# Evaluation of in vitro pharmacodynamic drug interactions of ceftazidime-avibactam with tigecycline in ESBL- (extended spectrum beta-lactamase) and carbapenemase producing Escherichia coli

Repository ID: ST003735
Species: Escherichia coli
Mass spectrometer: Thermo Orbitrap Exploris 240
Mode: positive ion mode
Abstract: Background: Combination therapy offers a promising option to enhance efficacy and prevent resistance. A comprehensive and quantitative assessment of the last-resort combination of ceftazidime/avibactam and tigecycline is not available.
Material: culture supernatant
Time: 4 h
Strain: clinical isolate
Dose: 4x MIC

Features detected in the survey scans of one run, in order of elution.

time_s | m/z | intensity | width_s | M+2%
51 | 525.303 | 1.5e6 | 4 | -
51 | 324.192 | 1.5e6 | 12 | -
51 | 552.375 | 1.3e6 | 5 | -
51 | 193.170 | 1.2e6 | 11 | -
51 | 582.324 | 1.1e6 | 4 | -
51 | 879.456 | 9.4e5 | 4 | -
51 | 683.372 | 8.5e5 | 4 | -
51 | 417.217 | 8.0e5 | 6 | -
51 | 247.144 | 7.2e5 | 4 | -
51 | 460.264 | 6.1e5 | 24 | -
51 | 740.393 | 5.4e5 | 6 | -
52 | 498.303 | 1.2e6 | 5 | -
52 | 553.801 | 1.1e6 | 6 | -
52 | 385.244 | 9.6e5 | 9 | -
52 | 553.333 | 8.9e5 | 5 | -
52 | 442.266 | 7.7e5 | 6 | -
52 | 612.335 | 7.4e5 | 5 | -
52 | 130.159 | 6.8e5 | 11 | -
52 | 454.266 | 6.5e5 | 6 | -
53 | 429.271 | 1.3e6 | 10 | -
53 | 511.287 | 7.6e5 | 5 | -
53 | 561.798 | 5.2e5 | 4 | -
54 | 489.237 | 9.0e5 | 11 | -
54 | 291.170 | 6.8e5 | 13 | -
55 | 118.086 | 4.0e6 | 15 | -
55 | 364.184 | 8.9e5 | 8 | -
55 | 571.417 | 5.2e5 | 6 | -
55 | 261.127 | 5.0e5 | 12 | -
55 | 497.271 | 2.7e6 | 9 | -
55 | 411.260 | 1.9e6 | 16 | -
55 | 374.228 | 1.6e6 | 17 | -
55 | 213.123 | 1.3e6 | 22 | -
55 | 440.250 | 1.1e6 | 10 | -
55 | 527.282 | 9.7e5 | 8 | -
55 | 315.210 | 6.8e5 | 19 | -
55 | 433.242 | 6.6e5 | 6 | -
55 | 380.158 | 6.6e5 | 7 | -
55 | 657.417 | 6.1e5 | 9 | -
55 | 243.170 | 4.9e5 | 11 | -
56 | 415.255 | 4.0e6 | 12 | -
56 | 227.139 | 2.8e6 | 13 | -
56 | 191.154 | 2.8e6 | 11 | -
56 | 270.192 | 1.6e6 | 18 | -
56 | 371.229 | 1.2e6 | 15 | -
56 | 360.192 | 1.1e6 | 20 | -
56 | 321.181 | 9.8e5 | 8 | -
56 | 378.213 | 9.0e5 | 18 | -
56 | 367.239 | 7.7e5 | 11 | -
56 | 243.149 | 6.5e5 | 10 | -
56 | 526.323 | 5.8e5 | 12 | -
56 | 179.154 | 5.7e5 | 11 | -
57 | 255.170 | 2.6e6 | 11 | -
57 | 463.289 | 2.0e6 | 9 | -
57 | 259.165 | 1.3e6 | 7 | -
57 | 479.263 | 1.2e6 | 11 | -
57 | 225.123 | 8.4e5 | 14 | -
57 | 328.187 | 7.3e5 | 7 | -
57 | 397.244 | 6.1e5 | 17 | -
57 | 177.139 | 5.2e5 | 12 | -
57 | 165.138 | 5.2e5 | 10 | -
57 | 600.396 | 5.1e5 | 6 | -
58 | 376.186 | 2.6e6 | 11 | -
58 | 584.328 | 1.8e6 | 5 | -
58 | 485.260 | 1.7e6 | 5 | -
58 | 340.187 | 1.3e6 | 7 | -
58 | 151.123 | 9.8e5 | 14 | -
58 | 360.159 | 9.1e5 | 8 | -
58 | 183.149 | 7.9e5 | 16 | -
58 | 785.556 | 7.7e5 | 7 | -
58 | 183.113 | 5.8e5 | 19 | -
59 | 366.236 | 4.3e6 | 11 | -
59 | 782.538 | 3.3e6 | 6 | -
59 | 586.380 | 3.1e6 | 7 | -
59 | 471.245 | 2.2e6 | 6 | -
59 | 461.273 | 1.9e6 | 14 | -
59 | 780.522 | 1.3e6 | 6 | -
59 | 346.261 | 1.2e6 | 6 | -
59 | 756.522 | 8.9e5 | 8 | -
59 | 201.123 | 7.3e5 | 16 | -
59 | 343.236 | 6.8e5 | 6 | -
59 | 247.111 | 6.8e5 | 12 | -
59 | 449.273 | 6.5e5 | 10 | -
59 | 189.102 | 6.3e5 | 7 | -
59 | 770.538 | 6.2e5 | 6 | -
59 | 169.097 | 5.9e5 | 21 | -
59 | 468.245 | 5.4e5 | 5 | -
59 | 369.213 | 5.4e5 | 8 | -
59 | 584.364 | 5.4e5 | 6 | -
59 | 675.464 | 5.2e5 | 9 | -
59 | 406.197 | 4.8e5 | 6 | -
59 | 312.192 | 4.8e5 | 23 | -
59 | 465.247 | 4.7e5 | 12 | -
60 | 588.432 | 4.5e6 | 6 | -
60 | 683.469 | 4.2e6 | 5 | -
60 | 659.470 | 3.8e6 | 11 | 11
60 | 332.218 | 3.7e6 | 19 | -
60 | 382.210 | 3.4e6 | 11 | -
60 | 289.154 | 3.1e6 | 7 | -
60 | 199.180 | 2.9e6 | 7 | -
60 | 376.223 | 2.5e6 | 7 | -
